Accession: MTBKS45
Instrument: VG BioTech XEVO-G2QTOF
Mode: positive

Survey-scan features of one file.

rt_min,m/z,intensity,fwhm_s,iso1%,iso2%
0.80,156.076,4.6e2,2,-,-
0.80,146.162,3.7e2,1,-,-
0.80,626.686,3.1e2,0,-,-
0.80,338.843,5.5e2,2,-,-
0.80,130.084,2.8e2,1,-,-
0.80,656.712,5.2e2,1,-,-
0.80,164.073,4.5e2,2,-,-
0.80,378.927,5.8e2,1,-,-
0.80,490.789,5.2e2,1,-,-
0.80,390.951,4.7e2,1,-,-
0.80,588.728,3.2e2,1,-,-
0.80,376.810,3.1e2,1,-,-
0.81,231.988,5.6e2,1,-,-
0.81,294.969,4.0e2,1,-,-
0.81,132.129,3.0e2,1,-,-
0.81,378.932,6.3e2,2,-,-
0.81,543.738,4.6e2,1,-,-
0.81,962.528,3.3e2,1,-,-
0.81,546.852,4.2e2,2,-,-
0.81,642.829,3.3e2,1,-,-
0.81,274.873,4.6e2,2,-,-
0.82,376.806,4.9e2,2,-,-
0.82,1132.453,3.3e2,1,-,-
0.82,130.088,3.1e2,1,-,-
0.82,1090.484,2.9e2,1,-,-
0.82,462.764,5.6e2,1,-,-
0.82,460.895,4.4e2,2,-,-
0.82,1048.505,4.0e2,1,-,-
0.82,742.670,3.6e2,2,-,-
0.82,1046.482,3.0e2,2,-,-
0.82,964.539,6.6e2,1,21,35
0.82,878.576,5.3e2,2,49,105
0.82,962.536,4.7e2,1,72,-
0.82,572.746,3.1e2,1,43,-
0.82,796.609,6.2e2,1,-,-
0.82,526.759,5.7e2,1,-,-
0.82,714.649,3.4e2,2,-,-
0.82,502.927,2.7e2,1,-,-
0.82,1046.519,4.0e2,0,-,-
0.82,798.608,3.1e2,0,-,-
